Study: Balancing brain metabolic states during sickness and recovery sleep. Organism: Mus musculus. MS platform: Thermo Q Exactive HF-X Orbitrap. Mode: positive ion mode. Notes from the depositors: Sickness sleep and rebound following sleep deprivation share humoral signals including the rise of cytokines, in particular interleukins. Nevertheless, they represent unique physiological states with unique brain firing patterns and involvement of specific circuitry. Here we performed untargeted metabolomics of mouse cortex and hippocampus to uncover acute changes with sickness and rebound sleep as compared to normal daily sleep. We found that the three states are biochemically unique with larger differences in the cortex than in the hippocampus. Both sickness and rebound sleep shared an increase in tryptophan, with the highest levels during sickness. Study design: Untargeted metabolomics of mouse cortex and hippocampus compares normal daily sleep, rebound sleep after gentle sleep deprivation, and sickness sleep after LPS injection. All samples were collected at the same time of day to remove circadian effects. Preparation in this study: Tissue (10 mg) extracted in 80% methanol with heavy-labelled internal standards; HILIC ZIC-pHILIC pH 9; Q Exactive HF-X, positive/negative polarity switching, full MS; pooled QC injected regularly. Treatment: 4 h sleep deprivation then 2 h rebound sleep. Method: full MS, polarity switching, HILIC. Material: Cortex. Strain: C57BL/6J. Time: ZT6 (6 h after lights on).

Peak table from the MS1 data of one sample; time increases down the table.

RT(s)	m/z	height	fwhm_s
1263	88.0757	5.6e6	9
1269	194.0845	1.4e6	9
1274	239.1388	4.5e6	20
1283	112.0869	1.2e6	5
1283	98.0712	1.1e6	5
1283	110.0712	8.0e5	5
1283	122.0712	6.8e5	5
1283	97.0760	5.9e5	5
1283	111.0916	4.6e5	6
1283	84.0556	4.5e5	9
1283	140.0818	4.3e5	5
1283	136.0869	3.6e5	5
1283	137.0821	3.5e5	5
1283	163.0977	3.3e5	9
1283	109.0760	2.9e5	5
1284	85.0760	3.1e6	3
1284	217.1069	2.3e6	70
1284	103.0865	6.9e5	3
1284	76.0392	3.0e5	8
1288	194.0845	1.5e6	15
1293	104.0705	2.4e6	51
1297	194.0845	1.6e6	10
1302	239.1388	4.9e6	31
1302	110.0712	5.4e5	5
1302	85.0759	5.2e5	5
1304	114.0662	2.4e6	57
1307	85.0760	2.1e6	5
1307	103.0865	6.1e5	8
1311	104.0705	2.6e6	17
1317	98.0713	1.2e6	8
1317	112.0869	8.9e5	5
1317	85.0760	7.2e5	5
1317	110.0713	5.4e5	5
1317	97.0760	4.2e5	8
1317	103.0866	3.4e5	9
1317	111.0916	3.2e5	8
1319	217.1069	2.4e6	31
1321	140.0818	6.0e5	5
1321	137.0822	3.5e5	5
1321	123.0665	3.0e5	9
1322	85.0760	1.1e6	5
1331	85.0760	3.9e6	5
1331	83.0603	1.7e6	293
1331	98.0712	1.7e6	5
1331	112.0868	1.6e6	5
1331	110.0712	1.3e6	5
1331	122.0712	9.3e5	5
1331	97.0760	8.6e5	5
1331	151.0971	8.6e5	5
1331	84.0556	7.6e5	5
1331	140.0818	6.5e5	5
1331	137.0821	5.6e5	6
1331	163.0977	4.5e5	8
1331	136.0869	4.4e5	5
1331	125.0821	4.2e5	5
1331	128.1184	3.5e5	5
1331	87.0553	3.5e5	5
1331	115.0867	3.3e5	6
1331	128.0818	3.2e5	9
1331	109.0760	3.0e5	5
1331	101.0345	2.9e5	5
1331	126.0661	2.7e5	5
1331	142.0975	2.6e5	8
1332	239.1388	5.3e6	28
1332	171.1127	3.7e6	84
1332	194.0845	1.9e6	33
1332	132.1019	1.5e6	21
1338	104.0705	3.0e6	36
1339	194.0845	2.1e6	10
1342	85.0760	2.1e6	5
1342	103.0865	6.7e5	6
1342	76.0393	2.7e5	6
1345	98.0712	1.5e6	5
1345	112.0868	9.8e5	5
1345	110.0712	7.4e5	8
1345	97.0760	5.7e5	5
1345	122.0712	5.4e5	5
1345	137.0822	2.9e5	8
1345	136.0869	2.9e5	8
1347	194.0844	2.1e6	10
1351	124.0967	1.6e6	5
1355	239.1388	4.8e6	10
1355	104.0705	3.0e6	11
1362	104.0705	3.0e6	5
1362	194.0845	2.3e6	9
1364	124.0967	1.6e6	63
1370	114.0662	2.4e6	192
1373	132.1018	1.5e6	72
1374	239.1388	4.9e6	39
1374	125.0709	4.4e6	187
1374	98.0712	3.3e6	5
1374	112.0869	2.1e6	5
1374	130.1590	1.9e6	75
1374	140.0818	1.6e6	5
1374	137.0822	1.6e6	5
1374	166.0974	1.5e6	266
1374	110.0713	1.1e6	5
1374	122.0713	9.5e5	5
1374	151.0971	7.7e5	5
1374	85.0760	7.7e5	5
1374	73.0760	7.4e5	5
1374	84.0556	7.3e5	5
1374	97.0760	7.1e5	5
1374	136.0869	7.0e5	5
1374	126.0661	6.3e5	5
1374	152.0818	6.2e5	5
1374	163.0978	6.0e5	10
1374	95.0603	5.6e5	5
1374	176.0927	5.2e5	6
1374	138.0662	5.1e5	5
1374	156.0768	4.9e5	9
1374	167.0927	4.7e5	9
1374	202.1082	3.6e5	6
1374	218.1031	3.4e5	5
1374	148.0869	3.1e5	7
1374	150.0661	2.9e5	6
1374	117.0658	2.8e5	6
1378	104.0705	3.3e6	16
1384	104.0705	3.3e6	9
1385	88.0756	5.7e6	6
1394	171.1127	4.4e6	50
1395	104.0705	3.5e6	9
1395	194.0845	2.9e6	33
1400	239.1388	5.2e6	24
1403	85.0760	8.2e5	5
1407	126.1025	2.8e5	11
1409	85.0759	1.2e6	5
1409	103.0865	3.4e5	7
1411	217.1069	2.2e6	48
1416	194.0845	2.9e6	21
1419	98.0712	1.9e6	5
1419	73.0760	1.0e6	5
1419	140.0818	1.0e6	5
1419	112.0869	9.7e5	5
1419	84.0556	7.4e5	5
1419	179.0927	5.8e5	7
1419	137.0822	5.8e5	6
1419	123.0665	5.1e5	8
1419	165.0771	4.8e5	7
1419	152.0818	4.2e5	5
1419	126.0661	3.6e5	5
1419	117.0658	3.3e5	6
1419	156.0767	3.2e5	6
1419	141.0770	2.9e5	10
1419	167.0926	2.7e5	7
1421	194.0845	3.0e6	5
1427	85.0760	7.5e5	5
1429	239.1388	4.8e6	32
1429	132.1019	1.5e6	18
1430	194.0845	3.4e6	9
1432	123.0665	3.5e5	8
1432	137.0822	2.8e5	15
1437	98.0713	1.3e6	6
1437	85.0760	7.9e5	5
1437	110.0712	5.0e5	5
1437	122.0712	4.4e5	7
1440	194.0845	3.2e6	10
1440	190.1073	1.4e6	86
1449	194.0845	3.4e6	13
1456	239.1389	4.5e6	6
1456	194.0846	3.5e6	5
1457	98.0713	3.4e6	5
1457	112.0869	2.1e6	5
1457	140.0818	2.0e6	5
1457	137.0822	1.5e6	5
1457	84.0556	1.3e6	5
1457	73.0760	1.1e6	5
1457	122.0713	1.0e6	5
1457	110.0713	9.0e5	5
1457	136.0869	7.6e5	5
1457	152.0819	7.1e5	5
1457	126.0662	6.5e5	5
1457	156.0768	6.2e5	8
1457	95.0604	6.1e5	5
1457	138.0662	6.1e5	5
1457	163.0978	5.8e5	5
1457	142.0612	5.4e5	5
1457	167.0927	5.3e5	5
1457	154.0975	5.3e5	6
1457	97.0761	5.2e5	5
1457	117.0658	4.9e5	5
1457	125.0822	4.3e5	5
1457	176.0926	4.2e5	5
1457	209.1033	4.0e5	5
1457	202.1083	3.8e5	8
1457	128.0819	3.8e5	6
1457	150.0662	3.5e5	5
1457	184.1081	3.0e5	6
1457	101.0346	2.8e5	5
1457	148.0869	2.8e5	6
1457	145.0972	2.7e5	9
1457	100.0393	2.7e5	5
1457	129.0658	2.6e5	6
1457	143.0815	2.6e5	6
1468	123.0665	4.1e5	5
1468	137.0822	3.6e5	5
1468	179.0927	3.5e5	6
1468	165.0771	3.1e5	5
1468	126.0662	2.7e5	6
1474	239.1388	5.0e6	22
1474	194.0845	3.8e6	17
1474	132.1019	1.5e6	47
1482	104.0705	5.0e6	87
1482	118.0862	4.0e6	72
1482	98.0713	1.5e6	6
1482	132.1019	1.5e6	6
1482	85.0760	1.4e6	5
1482	112.0869	9.8e5	6
1482	86.0600	9.5e5	59
1482	140.0818	8.0e5	7
1482	110.0713	7.4e5	5
1482	122.0712	5.9e5	5
1482	97.0760	4.9e5	5
1482	151.0979	3.9e5	3
1482	136.0869	3.1e5	5
1482	163.0978	2.8e5	9
1482	138.0662	2.8e5	7
1482	149.0822	2.6e5	5
1484	137.0822	6.4e5	6
1484	123.0665	5.3e5	8
1484	179.0927	5.0e5	6
1484	165.0771	3.4e5	8
1484	126.0662	3.3e5	6
1484	152.0818	3.1e5	7
1487	194.0845	4.1e6	14
1487	132.1019	1.6e6	32
1488	85.0760	1.7e6	5
1488	136.0216	1.1e6	14
1488	103.0866	6.4e5	7
1488	76.0393	2.8e5	9
1494	73.0760	1.3e6	5
1494	179.0928	3.2e5	9
1495	194.0845	3.9e6	7
1496	104.0705	5.2e6	15
1496	130.1590	3.2e6	120
1498	136.0215	1.1e6	27
1501	124.0969	1.1e6	5
1503	97.0760	4.4e5	5
1505	104.0705	5.3e6	7
1505	239.1388	4.8e6	14
1506	190.1073	1.9e6	72
1509	194.0845	4.1e6	15
1509	98.0712	2.5e6	5
1509	112.0869	1.6e6	5
1509	140.0818	1.2e6	5
1509	123.0665	1.1e6	7
1509	137.0822	1.0e6	5
1509	179.0927	9.7e5	6
1509	84.0556	9.0e5	5
1509	122.0712	8.0e5	5
1509	110.0713	7.6e5	5
1509	165.0771	7.3e5	7
1509	73.0760	7.2e5	7
1509	152.0818	5.8e5	5
1509	126.0662	5.7e5	5
1509	156.0767	5.0e5	6
1509	136.0869	4.9e5	5
1509	138.0662	4.6e5	5
1509	149.0822	4.5e5	6
1509	155.0927	4.2e5	6
1509	167.0927	4.1e5	7
1509	164.0931	4.1e5	6
1509	151.0980	4.1e5	8
1509	163.0978	4.0e5	6
1509	141.0770	3.7e5	7
1509	142.0611	3.5e5	5
1509	202.1083	3.3e5	6
1509	154.0974	3.2e5	7
1509	191.0926	3.2e5	6
1509	128.0818	3.2e5	5
1509	117.0658	3.1e5	5
1509	176.0925	3.0e5	7
1509	100.0505	2.7e5	8
1509	150.0661	2.7e5	16
1511	86.0600	9.2e5	40
1513	194.0845	4.1e6	7
1516	112.0869	1.1e6	8
1516	110.0712	7.7e5	8
1516	85.0760	7.6e5	5
1516	97.0760	4.9e5	8
1516	111.0916	4.1e5	8
1516	137.0821	3.8e5	8
1520	194.0845	4.4e6	5
1521	104.0705	5.3e6	11
1524	135.1015	3.3e6	417
1525	112.0869	1.3e6	5
1525	110.0713	8.2e5	3
1525	126.1025	6.5e5	6
1525	97.0760	5.8e5	5
1525	137.0822	3.4e5	5
1525	136.0869	2.9e5	6
1526	239.1388	4.7e6	5
1526	194.0845	4.2e6	5
1526	85.0760	1.2e6	3
1526	122.0712	5.3e5	6
1526	103.0866	3.8e5	3
1527	190.1073	2.0e6	39
1527	132.1019	1.5e6	23
1528	125.0709	4.5e6	72
1528	166.0975	1.4e6	64
1536	85.0760	1.7e6	5
1536	103.0866	5.2e5	7
1540	104.0706	5.3e6	7
1540	98.0713	1.6e6	5
1540	140.0818	8.1e5	5
1540	73.0760	7.5e5	5
1540	84.0556	7.3e5	5
1540	137.0822	5.0e5	6
1540	179.0928	4.6e5	8
1540	165.0772	4.1e5	5
1540	123.0665	4.0e5	9
1540	152.0819	3.2e5	7
1540	156.0768	3.2e5	8
1540	117.0658	2.8e5	9
1543	132.1019	1.4e6	6
1546	85.0760	1.5e6	6
1549	194.0845	4.5e6	24
1549	130.1590	4.5e6	51
1549	118.0862	4.0e6	62
1549	122.0712	4.9e5	11
1549	111.0916	3.1e5	8
1551	171.1127	5.5e6	161
1553	85.0760	3.1e6	3
1553	112.0869	1.0e6	5
1553	103.0866	8.3e5	8
1553	110.0713	8.0e5	5
1553	97.0760	5.1e5	11
1553	76.0393	3.3e5	5
1553	128.0818	3.1e5	6
1553	128.1183	2.7e5	8
1557	104.0705	5.7e6	9
